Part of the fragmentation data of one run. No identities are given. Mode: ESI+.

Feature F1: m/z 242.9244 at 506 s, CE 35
[64.9001,801] [107.9896,1000] [167.1534,936] [215.8645,920] [232.9532,837]

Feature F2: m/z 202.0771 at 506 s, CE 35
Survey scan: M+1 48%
[89.9369,31] [102.0909,45] [103.1420,28] [125.9389,29] [155.9553,27] [202.0770,1000]

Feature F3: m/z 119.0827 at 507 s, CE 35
[58.0648,708] [59.0682,1000] [59.0726,375] [60.0760,598]

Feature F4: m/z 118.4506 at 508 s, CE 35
[58.0648,1000] [59.0726,290]

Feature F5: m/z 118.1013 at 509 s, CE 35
[58.0648,1000] [59.0726,442]

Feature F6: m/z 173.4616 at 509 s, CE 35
[55.9783,888] [75.8962,835] [91.0959,816] [108.9942,1000] [169.8383,881]

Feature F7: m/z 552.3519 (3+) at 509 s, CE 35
[144.9721,192] [153.5967,193] [163.1994,186] [165.5200,241] [169.1238,216] [173.4568,1000] [173.4664,698] [184.8631,217] [212.1394,231] [218.0735,236] [233.6015,218] [236.0511,225] [290.5232,223] [393.3218,231]

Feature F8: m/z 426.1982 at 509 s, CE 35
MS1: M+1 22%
[70.0648,1000] [116.0703,484] [135.9395,296] [173.0919,363] [183.0760,693] [229.8859,296] [237.1655,321] [254.1128,774]

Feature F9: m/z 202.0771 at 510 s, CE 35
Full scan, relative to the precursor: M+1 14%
[57.9262,35] [99.0457,35] [188.0469,30] [194.7800,31] [202.0770,1000]

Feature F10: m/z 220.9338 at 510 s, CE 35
[53.4346,399] [63.8717,387] [84.1952,408] [88.7911,440] [89.1811,374] [90.9762,1000] [98.3843,437] [103.7757,402] [112.4471,400] [147.3157,480] [147.3326,494] [147.3437,499] [147.3524,798] [147.3623,809] [147.3723,460] [168.2711,415] [173.4636,644]

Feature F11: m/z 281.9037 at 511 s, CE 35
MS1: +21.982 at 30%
[58.3716,479] [88.7138,417] [90.9763,519] [101.7499,420] [134.0963,493] [135.4442,488] [146.3333,465] [147.3347,502] [147.3435,773] [147.3526,907] [147.3623,1000] [147.3717,851] [147.3810,559] [173.4575,667] [173.4646,678] [178.8257,526] [277.4825,499]

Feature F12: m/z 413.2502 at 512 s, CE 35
[70.0649,833] [97.0791,410] [169.1327,1000] [190.8180,529] [249.1535,435] [254.1489,520]

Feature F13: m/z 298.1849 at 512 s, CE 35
[87.0438,1000] [113.1425,549] [127.9130,593] [136.9336,668] [270.1095,637] [283.3275,646]

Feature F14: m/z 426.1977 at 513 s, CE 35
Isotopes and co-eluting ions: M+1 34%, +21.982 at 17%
[70.0648,1000] [183.0756,433] [254.1120,599] [305.3658,289] [328.3365,304] [397.8333,253] [405.0655,248]

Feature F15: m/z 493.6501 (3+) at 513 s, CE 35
[137.6295,389] [147.3340,363] [147.3422,516] [147.3506,599] [147.3583,1000] [147.3673,511] [147.3754,403] [147.3827,485] [158.9460,366] [160.8392,397] [173.4627,796] [189.3170,383] [218.6491,472] [231.1069,501] [234.7737,425] [283.1892,464] [307.2880,411] [313.2641,407] [429.4050,503] [544.7890,466] [1081.9728,529] [1127.7310,462]

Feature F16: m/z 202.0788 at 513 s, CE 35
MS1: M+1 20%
[52.4404,35] [58.3293,28] [61.2833,29] [73.8473,29] [87.2285,30] [87.2527,27] [90.8801,26] [108.8068,27] [168.9014,30] [173.4574,71] [173.4661,68] [193.4645,32] [202.0769,1000]

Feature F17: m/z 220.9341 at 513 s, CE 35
[86.0683,449] [90.9763,1000] [99.1004,500] [114.9773,542] [132.0526,527] [213.0439,475]

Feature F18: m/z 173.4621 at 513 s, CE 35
[51.1284,338] [51.1957,330] [64.7641,290] [80.8605,327] [83.0585,303] [85.1696,325] [132.7176,326] [139.2428,310] [140.2265,318] [141.9290,322] [145.7579,373] [156.0390,305] [173.4601,1000]

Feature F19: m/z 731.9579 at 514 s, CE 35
[89.0597,1000] [95.1070,441] [115.8438,365] [116.8497,383] [124.9250,517] [132.0273,417] [133.0859,958] [133.8560,459] [174.9728,461] [201.0394,451] [221.1387,574] [406.0652,440] [421.2489,452] [586.8958,521]

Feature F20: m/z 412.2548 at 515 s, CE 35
[82.9441,619] [87.0435,1000] [90.9761,644] [147.0124,610] [163.0504,571] [200.8514,649] [242.1492,824] [298.8319,609] [406.3199,596]

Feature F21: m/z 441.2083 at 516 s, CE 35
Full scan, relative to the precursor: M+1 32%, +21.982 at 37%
[70.0647,1000] [73.9213,191] [80.9478,197] [84.8671,198] [93.8973,190] [167.9964,189] [285.1544,233] [322.1608,215] [436.8507,218]

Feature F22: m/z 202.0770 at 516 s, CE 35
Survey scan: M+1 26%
[62.0601,31] [80.0191,40] [84.0804,47] [93.0549,31] [120.8783,30] [129.1017,41] [202.0770,1000]

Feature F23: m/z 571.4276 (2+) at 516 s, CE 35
[133.0851,1000] [147.3454,491] [147.3554,736] [147.3643,672] [173.4613,737] [177.1119,559] [199.1243,403] [199.6698,355] [224.6018,348] [267.2910,346] [294.7174,355] [313.3185,405] [347.0353,366] [354.7372,415] [389.8490,424] [393.5415,418] [414.5947,471] [464.0028,414] [669.2291,472] [725.6011,418] [1003.9282,435] [1123.0948,417]

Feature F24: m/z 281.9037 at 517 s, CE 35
[87.0435,338] [88.9735,262] [90.9761,1000] [94.9024,316] [106.9892,270] [134.0727,309] [144.0692,318] [251.8076,306] [256.9842,289]

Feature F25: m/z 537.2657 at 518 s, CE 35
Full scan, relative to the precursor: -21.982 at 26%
[73.9173,487] [89.0593,854] [92.9593,421] [99.0225,484] [136.0450,447] [138.0235,502] [146.1474,396] [152.1062,388] [194.8269,412] [212.7954,410] [244.0759,519] [282.2788,1000] [296.1226,977] [328.0490,442] [339.2024,758] [366.6794,478] [537.2708,500]

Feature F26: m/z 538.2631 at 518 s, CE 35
[87.0437,435] [89.0593,1000] [172.1601,314] [296.1299,308] [361.4475,352]

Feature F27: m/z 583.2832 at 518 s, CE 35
[89.0591,689] [193.9233,403] [282.2775,602] [296.1231,1000] [332.2672,439] [367.1601,679] [424.1810,785]

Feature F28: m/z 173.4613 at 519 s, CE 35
[50.4698,320] [53.2922,331] [53.9788,309] [57.7920,362] [62.6298,312] [75.0110,302] [91.9726,433] [107.4494,334] [135.4285,367] [139.4372,315] [155.5838,318] [173.4588,1000]

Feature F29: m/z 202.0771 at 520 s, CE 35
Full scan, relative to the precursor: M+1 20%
[62.9093,29] [144.8267,33] [157.1327,31] [172.0498,30] [202.0770,1000]

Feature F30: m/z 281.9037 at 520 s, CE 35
[73.0281,562] [73.9097,457] [90.9762,1000] [128.8486,467] [206.2275,524] [232.0816,526]

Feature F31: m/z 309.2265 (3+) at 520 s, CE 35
[95.6467,54] [97.9271,65] [105.5055,55] [108.6447,64] [115.4605,56] [118.1156,62] [123.8294,69] [128.8406,82] [155.0049,78] [173.4615,1000] [272.4286,93] [358.8278,104] [483.6513,100] [786.3999,102]

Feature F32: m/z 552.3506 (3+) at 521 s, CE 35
[147.3348,448] [147.3439,552] [147.3534,739] [147.3623,903] [147.3715,799] [147.3807,495] [147.3892,333] [150.8487,384] [173.4608,1000] [177.1119,650] [177.2402,377] [198.1171,385] [231.0832,395] [235.7908,368] [263.3666,433] [292.2530,415] [323.7081,528] [337.0453,384] [426.8282,482] [439.1307,473] [460.9563,483] [726.8823,405]

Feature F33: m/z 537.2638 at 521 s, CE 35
[72.9364,679] [79.8842,582] [89.0592,800] [116.9058,621] [151.0325,588] [162.1597,651] [169.9663,732] [211.8783,649] [276.9600,663] [282.2779,1000]

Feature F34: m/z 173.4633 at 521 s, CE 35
[62.9636,1000] [63.9815,838] [104.1193,973] [129.9280,960] [140.9891,881]

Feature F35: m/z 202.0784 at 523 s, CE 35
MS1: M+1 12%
[63.0005,35] [67.9999,33] [87.8892,31] [91.0575,35] [102.0910,36] [171.0101,36] [182.0188,30] [202.0769,1000]

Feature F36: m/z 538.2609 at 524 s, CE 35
[89.0591,677] [92.0073,916] [131.0807,757] [133.0856,623] [139.1696,597] [156.1323,583] [177.1114,619] [228.1333,766] [231.1587,596] [239.1017,831] [243.1443,1000] [282.2766,699] [296.1231,753] [311.1337,666] [371.0306,587] [526.0834,583]

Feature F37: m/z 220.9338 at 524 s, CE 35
[67.0814,460] [71.9507,359] [90.9761,1000] [115.0897,416]

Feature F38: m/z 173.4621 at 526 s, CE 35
[51.1182,457] [54.3953,413] [59.5961,424] [64.7808,419] [69.3018,423] [91.4972,409] [92.8761,458] [124.5784,415] [142.3502,458] [147.3063,465] [147.3421,612] [147.3528,823] [147.3620,794] [147.3716,640] [147.3816,543] [147.5180,446] [173.4597,1000]

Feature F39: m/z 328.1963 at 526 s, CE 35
[60.9463,362] [70.0648,1000] [75.0257,438] [89.0593,682] [93.0363,652] [98.9836,669] [112.0754,476] [125.0044,364] [133.0853,495] [167.1012,381] [229.9731,433] [283.1743,576]

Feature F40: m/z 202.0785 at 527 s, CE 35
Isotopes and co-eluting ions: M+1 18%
[52.9485,25] [55.9056,25] [99.8952,25] [202.0770,1000]

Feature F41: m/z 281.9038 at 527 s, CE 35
[62.3603,410] [64.5679,404] [64.7294,399] [70.3627,421] [77.1689,437] [90.9763,549] [96.9341,484] [129.6421,377] [173.4633,1000] [238.1362,394]

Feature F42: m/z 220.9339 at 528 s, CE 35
[53.0240,278] [90.9762,1000] [183.0823,268] [204.8862,274] [212.9939,249]

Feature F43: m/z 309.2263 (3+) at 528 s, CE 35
[112.0024,169] [114.0838,179] [118.5946,216] [128.8866,228] [129.7708,236] [134.5456,230] [135.2344,256] [136.2535,193] [149.1140,228] [152.8257,239] [165.8913,250] [173.4609,1000] [202.2392,288] [404.6013,335] [633.8563,333] [777.3588,374]

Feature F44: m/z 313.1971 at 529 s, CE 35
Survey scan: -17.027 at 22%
[70.0648,847] [86.0597,597] [103.0853,405] [108.8937,422] [112.0748,672] [147.0381,390] [166.8777,430] [216.1335,904] [225.1210,376] [275.1556,353] [313.1985,1000]

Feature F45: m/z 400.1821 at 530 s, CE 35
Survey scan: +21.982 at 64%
[69.9644,417] [70.0647,1000] [72.9632,511] [171.2086,498] [398.2062,499]

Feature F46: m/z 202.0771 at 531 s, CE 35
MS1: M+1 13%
[59.9824,30] [139.9311,28] [202.0769,1000]

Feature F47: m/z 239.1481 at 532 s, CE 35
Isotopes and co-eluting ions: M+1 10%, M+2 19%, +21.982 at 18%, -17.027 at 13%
[67.1752,563] [78.7835,506] [88.3093,540] [97.9276,544] [110.0965,457] [119.8020,505] [121.5450,518] [130.6733,514] [173.4631,1000] [227.0694,514]

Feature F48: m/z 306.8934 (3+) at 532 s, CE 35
[105.1700,260] [115.0593,248] [115.1671,269] [120.1352,328] [125.0597,273] [126.0088,281] [128.2888,268] [136.1194,277] [137.4148,288] [151.2748,322] [151.6067,297] [165.4196,290] [173.4575,1000] [216.0994,354] [219.1732,829] [226.0579,339] [255.8803,405] [320.2223,423] [326.2325,356] [797.1938,349] [862.8424,440] [872.5285,458]

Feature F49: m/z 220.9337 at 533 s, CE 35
[90.9762,941] [96.4544,444] [97.5128,424] [114.2725,538] [123.3516,528] [147.3415,672] [147.3508,440] [147.3608,965] [147.3693,901] [147.3779,830] [173.4625,1000] [181.4086,498] [201.0474,438] [204.1248,439]

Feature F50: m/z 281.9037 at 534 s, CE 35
[58.2247,139] [81.9423,136] [85.2160,132] [90.9762,1000] [98.3526,129] [109.2835,130] [112.6057,137] [134.3817,144] [146.3295,128] [173.4605,746] [189.0779,135] [221.5803,142]

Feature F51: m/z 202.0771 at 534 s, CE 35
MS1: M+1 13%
[55.0462,39] [73.0170,37] [92.9615,35] [107.9492,33] [157.1475,37] [202.0769,1000]

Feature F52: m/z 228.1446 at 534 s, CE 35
[90.9762,1000] [101.0411,363] [142.0859,544] [171.8520,422]

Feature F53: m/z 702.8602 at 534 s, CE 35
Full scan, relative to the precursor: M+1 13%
[89.0593,11] [90.9762,439] [133.0853,11] [158.9634,399] [226.9506,1000] [294.9376,77] [362.8991,14] [362.9253,431] [430.9121,223] [430.9457,12] [471.8808,11] [498.8995,18]

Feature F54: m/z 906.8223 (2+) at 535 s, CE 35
[158.9634,258] [173.4541,14] [173.4633,92] [226.9506,1000] [294.9378,51] [362.9253,394] [430.8875,11] [430.9126,522] [498.8994,258] [566.8860,234] [634.8724,89] [702.8605,71] [770.8476,40] [838.8340,30] [888.4697,11] [906.8173,27] [974.8107,21] [1042.8005,10]

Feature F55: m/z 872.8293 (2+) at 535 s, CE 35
[158.9634,251] [173.4586,159] [217.7306,19] [226.9507,1000] [255.2263,19] [294.9381,40] [315.1421,17] [362.9259,313] [430.9132,361] [498.9004,124] [542.0363,20] [566.8868,158] [608.2910,19] [634.8734,95] [702.8613,151] [715.4395,22] [770.8484,142] [825.3126,19] [838.8363,92] [906.8241,55] [974.8082,35] [1205.4382,23]

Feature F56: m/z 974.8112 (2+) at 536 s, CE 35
[158.9634,231] [173.4639,10] [226.9506,1000] [294.9377,62] [362.9254,382] [430.9126,468] [498.8996,197] [566.8861,233] [634.8731,153] [702.8601,113] [770.8474,48] [838.8318,60] [906.8199,33] [974.8094,32] [1042.7920,27] [1110.7794,15]

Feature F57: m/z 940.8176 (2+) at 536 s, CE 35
[158.9634,283] [173.4573,143] [173.4668,55] [226.9506,1000] [227.9530,19] [260.0460,17] [294.9376,55] [362.9253,378] [362.9499,28] [430.9124,471] [431.9167,26] [498.8996,150] [566.8859,149] [634.8731,165] [702.8597,181] [703.8610,19] [770.8472,152] [838.8325,176] [906.8194,142] [974.8077,82] [1042.7936,65] [1110.7844,48]

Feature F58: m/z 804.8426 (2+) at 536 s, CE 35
[158.9633,273] [173.4581,187] [173.4672,37] [205.1469,20] [226.9507,1000] [294.9378,65] [362.9257,279] [405.5573,18] [430.9132,337] [498.9010,116] [535.0992,19] [566.8879,144] [634.8743,126] [702.8619,134] [703.8621,26] [770.8491,127] [787.6468,22] [838.8352,71] [906.8214,51] [1097.7095,19] [1266.2347,19] [1483.0939,19]

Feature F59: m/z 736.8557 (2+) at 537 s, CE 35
[147.3520,46] [147.3605,63] [158.9633,375] [161.6808,37] [173.4593,60] [226.9506,1000] [236.5545,36] [294.9382,52] [362.9257,370] [430.9128,383] [498.9020,107] [566.8866,160] [579.6868,36] [634.8740,45] [691.5923,39] [702.8616,137] [716.7840,37] [739.4814,39] [770.8499,54] [829.0187,38] [1131.0204,42] [1355.7253,44]

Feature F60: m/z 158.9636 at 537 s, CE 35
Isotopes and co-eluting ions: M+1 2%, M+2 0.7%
[62.9814,20] [90.9762,1000]

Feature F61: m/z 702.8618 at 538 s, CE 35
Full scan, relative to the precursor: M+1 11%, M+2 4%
[90.9768,371] [158.9646,442] [226.9524,1000] [294.9403,81] [362.9005,13] [362.9285,441] [430.9162,213] [498.9055,19]

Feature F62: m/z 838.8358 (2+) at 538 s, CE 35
[158.9634,247] [226.9506,1000] [294.9377,60] [362.9252,349] [430.9125,664] [498.8994,225] [566.8860,190] [634.8729,74] [702.8602,48] [770.8469,32] [838.8320,12] [906.8196,13]

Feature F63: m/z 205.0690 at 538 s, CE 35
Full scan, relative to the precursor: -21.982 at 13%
[61.9293,332] [67.3654,326] [70.3861,346] [71.2912,339] [77.7884,394] [91.4267,353] [94.5039,344] [147.3409,540] [147.3509,625] [147.3602,880] [147.3691,706] [147.3788,401] [173.4625,1000] [205.0685,998]

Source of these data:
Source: Homo sapiens
Acquired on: Obitrap ID-X Tribrid
Study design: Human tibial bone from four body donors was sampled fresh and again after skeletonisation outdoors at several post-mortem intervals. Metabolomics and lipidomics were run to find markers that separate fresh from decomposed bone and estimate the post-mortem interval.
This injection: decomposition stage: Fresh; method: HILIC, positive ESI, metabolomics; clinical group: deceased body donor; material: tibial bone; time: 2-10 days (fresh, pre-placement)
Study: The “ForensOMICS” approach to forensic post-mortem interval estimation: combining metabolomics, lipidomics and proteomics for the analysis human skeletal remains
